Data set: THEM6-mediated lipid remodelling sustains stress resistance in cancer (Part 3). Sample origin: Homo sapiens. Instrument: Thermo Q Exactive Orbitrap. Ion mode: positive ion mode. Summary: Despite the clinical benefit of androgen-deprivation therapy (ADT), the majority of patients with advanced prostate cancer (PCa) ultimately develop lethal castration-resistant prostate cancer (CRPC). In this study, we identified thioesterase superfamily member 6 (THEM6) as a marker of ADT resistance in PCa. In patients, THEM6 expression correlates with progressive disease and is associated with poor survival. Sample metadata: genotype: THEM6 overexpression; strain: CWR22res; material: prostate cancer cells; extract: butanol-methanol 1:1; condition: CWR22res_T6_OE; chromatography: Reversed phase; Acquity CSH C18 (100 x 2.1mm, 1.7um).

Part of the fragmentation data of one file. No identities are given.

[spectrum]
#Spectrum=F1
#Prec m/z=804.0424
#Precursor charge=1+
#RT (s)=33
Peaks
204.0859, 100
186.0758, 14
289.2260, 7
588.4288, 7
372.0030, 7
231.8454, 7
109.0419, 6
201.2281, 6
317.7312, 6
157.9372, 6
64.9810, 6
116.9344, 5

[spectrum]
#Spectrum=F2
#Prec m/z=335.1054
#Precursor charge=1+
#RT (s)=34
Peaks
335.1048, 100
96.8569, 6
183.2329, 5
64.8831, 4
129.0811, 4
150.1676, 4

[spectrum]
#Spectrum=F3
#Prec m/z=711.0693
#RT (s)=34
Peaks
285.0461, 100
338.0498, 71
283.0490, 62
177.0430, 37
336.0515, 32
179.0402, 23
287.0431, 20
340.0456, 13
537.5146, 7
581.8712, 7
644.2567, 7
177.0646, 6
180.8646, 6
101.9244, 6
90.9288, 5
82.9452, 5
52.9281, 5
51.0153, 4

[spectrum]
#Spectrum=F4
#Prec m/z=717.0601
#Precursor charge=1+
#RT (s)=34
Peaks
287.0436, 100
285.0464, 62
340.0454, 59
289.0405, 57
292.9598, 49
345.9617, 37
342.0453, 23
344.3700, 22
395.8658, 19
398.0773, 19
411.7353, 19
181.0358, 18
99.0989, 16
56.0563, 16

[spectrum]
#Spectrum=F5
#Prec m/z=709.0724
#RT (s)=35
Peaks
283.0487, 100
285.0467, 54
336.0510, 51
338.0479, 43
177.0428, 25
142.9722, 19
53.0656, 19
141.0245, 18
244.8592, 17
247.2357, 17
66.0409, 15
50.0012, 13
53.0234, 13

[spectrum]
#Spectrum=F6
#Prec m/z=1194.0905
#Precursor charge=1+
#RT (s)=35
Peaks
1099.2883, 100
405.4203, 83
227.7406, 68
161.0117, 68
233.9889, 67
122.0839, 57

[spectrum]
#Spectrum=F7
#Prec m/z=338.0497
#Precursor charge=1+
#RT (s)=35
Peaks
280.0909, 100
221.0179, 12
104.1065, 12
191.0399, 8
242.0014, 5
164.0287, 4
338.0487, 4

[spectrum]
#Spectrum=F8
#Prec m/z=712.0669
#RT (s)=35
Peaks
288.0047, 100
162.0011, 72
197.8903, 70
238.8036, 68
359.4108, 66
214.8229, 65
77.0367, 57

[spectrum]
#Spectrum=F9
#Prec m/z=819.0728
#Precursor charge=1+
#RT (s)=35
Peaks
445.8317, 100
754.1005, 97
336.8654, 87
86.8624, 74
58.0544, 69

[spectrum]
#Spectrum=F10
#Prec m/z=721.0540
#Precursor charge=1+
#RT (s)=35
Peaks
454.8291, 100
666.1080, 93
294.9579, 81
246.8015, 75
158.0779, 75
67.0297, 68

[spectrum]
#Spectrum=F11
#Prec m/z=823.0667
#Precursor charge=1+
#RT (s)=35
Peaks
523.3109, 100
501.7268, 96
658.9391, 93
180.7399, 90
158.2802, 83
220.5868, 82
61.2210, 68
76.2592, 67
63.6815, 61

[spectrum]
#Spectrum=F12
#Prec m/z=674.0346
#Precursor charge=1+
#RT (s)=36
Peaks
674.0330, 100
562.0043, 36
470.9537, 33
358.9243, 17
285.9813, 14
374.0347, 12
322.2374, 11
424.2217, 11
187.7817, 11
547.0539, 10
106.8480, 10
218.1249, 10
280.3168, 9
57.9058, 9
154.9530, 9
92.8606, 9

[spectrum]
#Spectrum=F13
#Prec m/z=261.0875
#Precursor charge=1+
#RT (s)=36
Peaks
261.0865, 100
220.0185, 38
135.0022, 20
104.9922, 16
82.9446, 16
164.9294, 16
160.0345, 13
80.9476, 12
215.0084, 12
150.0132, 11
192.9980, 9
220.0663, 6
202.0073, 5
135.0217, 5
62.9817, 5
134.0183, 4
105.1099, 3
198.9742, 3
226.9726, 3
214.0076, 3
213.7725, 3
112.0480, 3
140.9622, 2
90.9764, 2

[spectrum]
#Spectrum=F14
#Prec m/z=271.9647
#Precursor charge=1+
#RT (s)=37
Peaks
214.0056, 100
135.9768, 46
271.9638, 38
160.0338, 19
136.0058, 9
135.0023, 7
136.0474, 5
134.0183, 5

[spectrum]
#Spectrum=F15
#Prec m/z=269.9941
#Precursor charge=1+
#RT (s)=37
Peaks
134.0184, 100

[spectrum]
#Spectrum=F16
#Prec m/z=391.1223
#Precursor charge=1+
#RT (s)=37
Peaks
280.0911, 100
149.0225, 21
221.0183, 16
281.9928, 12
198.9732, 10
104.1068, 9
167.0334, 5
280.0595, 5
71.0854, 4
214.0054, 4

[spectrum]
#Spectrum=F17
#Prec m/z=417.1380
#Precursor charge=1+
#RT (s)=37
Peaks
280.0909, 100
198.9738, 16
221.0183, 15
281.0939, 12
104.1067, 9
302.0734, 8
281.0142, 6
96.9215, 6
280.0597, 6
281.9919, 5
417.1338, 4

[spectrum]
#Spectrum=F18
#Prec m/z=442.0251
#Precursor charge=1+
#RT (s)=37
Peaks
374.0355, 100
169.9858, 5

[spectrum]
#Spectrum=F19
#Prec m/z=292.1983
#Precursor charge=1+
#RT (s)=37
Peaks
118.0859, 100
175.1184, 61
98.9187, 10
96.9215, 9
292.1972, 7

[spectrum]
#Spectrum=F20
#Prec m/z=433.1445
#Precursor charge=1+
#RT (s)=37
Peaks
280.0912, 100
375.0369, 36
296.0648, 36
228.9545, 20
104.1065, 18
112.8957, 12
73.9258, 11
103.0044, 10
65.0644, 9

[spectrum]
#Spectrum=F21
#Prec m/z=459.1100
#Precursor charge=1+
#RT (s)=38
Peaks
280.0927, 100
391.0125, 47
112.8953, 35
276.8176, 33
373.3597, 23
448.2442, 21
271.9618, 20
196.8783, 20
231.0801, 20
121.0009, 18

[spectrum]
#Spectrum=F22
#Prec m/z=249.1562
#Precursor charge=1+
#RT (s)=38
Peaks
112.8953, 100
180.9034, 49
118.0858, 34

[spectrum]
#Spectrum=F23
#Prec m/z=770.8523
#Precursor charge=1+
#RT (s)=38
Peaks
750.1254, 100
581.2706, 98
274.5853, 96
170.2651, 84
194.5471, 84
235.0512, 83
65.7965, 79
205.5975, 77
71.5154, 74

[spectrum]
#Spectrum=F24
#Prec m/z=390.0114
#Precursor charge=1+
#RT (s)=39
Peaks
390.0092, 100
175.1939, 6
127.0159, 6
92.6314, 5
100.2423, 5
67.5542, 5

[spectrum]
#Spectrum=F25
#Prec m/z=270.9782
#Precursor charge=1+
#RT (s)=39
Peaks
135.0022, 100
180.9028, 40
164.9298, 21
152.0709, 14
196.8779, 13
90.9766, 11
225.0346, 9
235.0570, 8
150.0542, 7
76.9800, 7

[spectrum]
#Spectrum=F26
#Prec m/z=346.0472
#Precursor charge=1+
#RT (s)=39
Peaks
346.0462, 100
235.0562, 9
101.9301, 7
301.1669, 7
174.9926, 7
61.9559, 5

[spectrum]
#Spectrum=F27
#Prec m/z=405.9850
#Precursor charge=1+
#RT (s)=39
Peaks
405.9860, 100
104.1237, 26
101.0294, 23
187.0303, 22
165.8786, 21
86.8822, 18
64.8835, 18
72.9070, 17

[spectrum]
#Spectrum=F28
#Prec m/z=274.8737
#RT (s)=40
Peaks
122.9241, 100
190.9120, 6
177.0239, 6
180.9036, 6
207.0142, 4

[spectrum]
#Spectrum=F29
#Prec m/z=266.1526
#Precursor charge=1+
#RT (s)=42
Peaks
266.1494, 100
122.0707, 18
114.8922, 15
219.7753, 14

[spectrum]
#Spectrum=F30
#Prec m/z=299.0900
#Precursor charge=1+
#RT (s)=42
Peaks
206.7707, 100
188.7939, 97
188.6414, 95
176.6299, 87
125.6956, 79
51.1663, 75
95.3236, 74
